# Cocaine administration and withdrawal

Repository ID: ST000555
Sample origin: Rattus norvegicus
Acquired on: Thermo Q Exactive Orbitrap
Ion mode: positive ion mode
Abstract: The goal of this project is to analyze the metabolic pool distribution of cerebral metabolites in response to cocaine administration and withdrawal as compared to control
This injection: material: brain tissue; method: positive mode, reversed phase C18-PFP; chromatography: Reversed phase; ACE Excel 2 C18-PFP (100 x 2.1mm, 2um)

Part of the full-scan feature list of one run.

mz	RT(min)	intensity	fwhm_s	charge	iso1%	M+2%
505.9	1.45	3.0e4	3	1	15	-
568.8	1.45	2.9e4	3	1	46	-
503.2	1.46	1.0e5	2	1	27	15
700.0	1.46	8.2e4	3	1	24	9
191.3	1.46	3.7e4	3	-	-	-
511.9	1.46	3.7e4	3	-	-	-
455.0	1.46	3.5e4	2	1	40	17
519.0	1.46	3.0e4	2	-	-	-
276.0	1.47	1.1e5	2	1	22	-
299.9	1.47	6.8e4	3	1	29	27
333.9	1.47	5.1e4	2	-	-	-
486.7	1.47	5.0e4	2	-	-	-
288.2	1.47	4.3e4	2	-	-	-
237.1	1.47	3.9e4	2	-	-	-
192.0	1.47	6.9e4	3	-	-	-
299.7	1.47	6.8e4	4	1	28	-
235.1	1.48	3.0e4	5	-	-	-
439.9	1.49	6.8e4	2	-	-	-
593.1	1.49	5.6e4	4	1	29	-
566.7	1.50	6.4e4	2	1	36	-
152.2	1.50	4.7e4	2	-	-	-
215.2	1.50	3.7e4	2	-	-	-
860.8	1.50	3.2e4	2	1	48	-
804.5	1.50	1.3e5	2	-	-	-
819.3	1.50	1.0e5	1	-	-	-
431.1	1.50	9.7e4	2	1	29	-
176.2	1.50	8.5e4	2	-	-	-
803.5	1.50	4.2e4	2	-	-	-
966.7	1.51	1.0e5	1	-	-	-
138.2	1.51	9.3e4	2	-	-	-
803.8	1.51	4.8e4	2	-	-	-
965.9	1.51	4.0e4	2	-	-	-
399.2	1.51	1.1e5	2	-	-	-
89.3	1.51	1.0e5	2	-	-	-
194.9	1.51	9.4e4	2	-	-	-
564.7	1.51	6.9e4	2	-	-	-
302.9	1.51	4.7e4	2	-	-	-
532.7	1.51	3.0e4	2	-	-	-
248.0	1.52	2.8e4	2	-	-	-
192.0	1.53	1.0e5	3	1	23	-
438.1	1.53	3.4e4	3	-	-	-
375.2	1.54	6.7e4	2	1	36	-
510.1	1.54	6.6e4	3	-	-	-
191.3	1.54	3.1e4	2	-	-	-
379.9	1.54	1.3e5	2	-	-	-
257.2	1.54	6.7e4	2	-	-	-
255.6	1.54	5.2e4	2	-	-	-
541.7	1.54	3.9e4	2	-	-	-
397.2	1.54	3.5e4	3	-	-	-
249.0	1.54	3.4e4	3	-	-	-
586.7	1.55	4.1e4	3	-	-	-
275.9	1.55	3.4e4	3	-	-	-
146.2	1.56	5.9e4	3	-	-	-
405.5	1.56	5.9e4	2	1	9	-
540.2	1.56	4.6e4	2	-	-	-
221.1	1.56	3.3e4	2	-	-	-
281.2	1.56	4.4e4	2	-	-	-
253.0	1.57	9.1e4	2	1	20	-
140.1	1.57	7.8e4	2	-	-	-
316.9	1.57	6.4e4	2	-	-	-
340.2	1.57	5.2e4	2	1	30	-
324.8	1.57	3.2e4	2	-	-	-
318.1	1.57	3.1e4	2	-	-	-
127.2	1.58	5.9e4	21	-	-	-
284.0	1.58	4.9e4	2	-	-	-
271.2	1.58	6.9e4	2	-	-	-
237.2	1.58	4.8e4	2	-	-	-
239.1	1.59	1.0e5	2	1	18	-
243.3	1.59	8.5e4	2	-	-	-
485.4	1.59	4.2e4	3	1	37	-
586.3	1.60	4.3e4	2	-	-	-
190.1	1.60	3.4e4	4	-	-	-
398.3	1.60	3.0e4	2	1	44	12
189.1	1.60	3.0e4	4	-	-	-
488.7	1.60	4.6e4	2	1	41	12
472.9	1.60	3.9e4	3	-	-	-
233.2	1.60	3.3e4	2	-	-	-
226.2	1.61	5.5e4	2	-	-	-
162.1	1.61	4.2e4	19	-	-	-
95.7	1.62	9.0e4	2	-	-	-
194.2	1.62	6.8e4	4	-	-	-
188.0	1.62	4.9e4	3	-	-	-
467.0	1.62	3.0e4	2	-	-	-
393.2	1.63	9.3e4	2	1	21	14
221.1	1.63	4.1e4	2	-	-	-
259.2	1.63	3.6e4	2	-	-	-
339.2	1.64	7.4e4	2	1	23	-
569.1	1.64	4.1e4	2	-	-	-
389.1	1.64	3.2e4	2	1	39	-
347.2	1.64	2.9e4	2	-	-	-
427.2	1.64	2.8e4	2	1	23	-
227.9	1.64	9.3e4	2	-	-	-
253.1	1.64	7.8e4	2	-	-	-
153.1	1.64	5.4e4	19	-	-	-
227.4	1.65	5.6e4	4	-	-	-
234.1	1.65	5.3e4	4	-	-	-
168.2	1.66	8.4e4	7	-	-	-
215.0	1.66	4.7e4	3	-	-	-
264.2	1.66	3.9e4	4	-	-	-
257.1	1.66	3.6e4	3	-	-	-
302.2	1.67	3.8e4	2	-	-	-
298.1	1.68	3.9e4	2	-	-	-
157.2	1.68	3.3e4	18	-	-	-
80.3	1.68	3.1e4	19	-	-	-
479.5	1.68	2.9e4	2	-	-	-
481.8	1.69	7.0e4	2	-	-	-
315.2	1.69	5.2e4	3	-	-	-
218.1	1.69	3.8e4	3	-	-	-
411.9	1.69	3.2e4	2	-	-	-
179.2	1.69	7.6e4	2	-	-	-
393.1	1.69	4.3e4	2	-	-	-
319.3	1.69	2.8e4	5	-	-	-
348.1	1.70	1.2e5	6	1	22	17
423.3	1.70	1.1e5	3	1	9	-
339.0	1.70	6.7e4	2	1	24	-
563.8	1.70	4.8e4	2	1	32	-
226.2	1.70	4.6e4	2	-	-	-
460.1	1.70	3.8e4	2	1	15	-
217.1	1.71	6.0e4	13	-	-	-
100.2	1.71	8.5e4	3	-	-	-
224.1	1.71	3.7e4	22	-	-	-
283.1	1.71	3.0e4	3	-	-	-
366.1	1.72	8.1e4	2	1	37	15
413.2	1.72	7.1e4	2	1	33	19
150.1	1.73	6.0e4	3	-	-	-
411.2	1.73	5.6e4	4	1	28	-
485.4	1.73	4.9e4	1	1	24	12
536.1	1.73	3.1e4	2	-	-	-
133.1	1.74	1.3e5	3	-	-	-
416.2	1.74	4.2e4	2	-	-	-
574.4	1.74	4.1e4	4	-	-	-
298.0	1.74	1.3e5	2	1	20	-
269.0	1.74	8.6e4	2	-	-	-
192.1	1.74	3.1e4	3	-	-	-
223.2	1.76	9.4e4	2	-	-	-
292.2	1.76	3.8e4	2	-	-	-
283.0	1.76	8.3e4	2	1	21	-
216.1	1.77	7.4e4	2	-	-	-
301.0	1.77	6.9e4	2	1	22	-
305.8	1.77	4.1e4	3	1	13	-
265.9	1.77	3.0e4	2	-	-	-
346.1	1.78	6.2e4	9	-	-	-
220.1	1.79	7.8e4	2	-	-	-
250.1	1.79	7.5e4	2	-	-	-
201.1	1.79	6.6e4	2	-	-	-
204.1	1.79	5.6e4	3	-	-	-
184.2	1.79	5.2e4	3	-	-	-
228.1	1.79	4.4e4	2	-	-	-
202.0	1.79	4.4e4	19	-	-	-
455.2	1.79	3.4e4	2	1	43	-
358.0	1.79	3.0e4	3	-	-	-
226.1	1.79	2.9e4	3	-	-	-
290.1	1.80	8.7e4	2	1	19	-
458.1	1.80	4.0e4	1	1	21	-
177.1	1.80	3.2e4	7	-	-	-
222.1	1.81	4.1e4	5	-	-	-
333.2	1.82	3.8e4	2	-	-	-
332.1	1.82	3.1e4	2	-	-	-
251.2	1.83	1.3e5	2	1	20	-
185.2	1.83	8.5e4	5	-	-	-
257.1	1.83	8.3e4	2	-	-	-
384.9	1.83	8.3e4	2	1	21	16
214.1	1.83	3.2e4	2	-	-	-
161.1	1.84	4.1e4	6	-	-	-
522.1	1.84	2.8e4	2	-	-	-
95.5	1.84	8.8e4	10	-	-	-
239.1	1.84	8.1e4	2	-	-	-
218.1	1.85	4.5e4	7	-	-	-
452.2	1.85	3.5e4	2	-	-	-
586.7	1.86	8.1e4	2	-	-	-
128.3	1.86	7.4e4	2	-	-	-
532.6	1.86	6.7e4	2	-	-	-
234.0	1.86	6.1e4	3	-	-	-
342.0	1.86	4.6e4	3	-	-	-
287.0	1.86	3.1e4	2	-	-	-
172.3	1.87	1.2e5	2	-	-	-
151.2	1.87	9.7e4	2	-	-	-
144.2	1.87	7.6e4	2	-	-	-
318.0	1.87	3.1e4	2	-	-	-
243.4	1.87	1.0e5	2	1	25	-
259.1	1.87	4.2e4	2	-	-	-
92.6	1.87	2.9e4	2	-	-	-
339.0	1.88	1.1e5	1	1	23	-
338.3	1.88	4.7e4	1	-	-	-
120.2	1.88	1.0e5	2	-	-	-
333.8	1.88	3.7e4	2	-	-	-
264.1	1.88	3.0e4	2	-	-	-
302.4	1.88	2.8e4	3	-	-	-
225.2	1.89	1.1e5	3	-	-	-
363.8	1.89	6.0e4	2	1	25	14
100.2	1.89	5.5e4	7	-	-	-
265.0	1.89	4.3e4	2	-	-	-
311.2	1.90	1.0e5	2	1	20	-
246.1	1.90	5.5e4	3	-	-	-
525.9	1.90	4.7e4	3	1	33	19
628.7	1.91	7.7e4	2	1	48	-
681.9	1.91	6.1e4	2	1	26	-
269.1	1.91	4.0e4	2	-	-	-
370.0	1.91	3.2e4	3	-	-	-
203.1	1.92	4.2e4	2	-	-	-
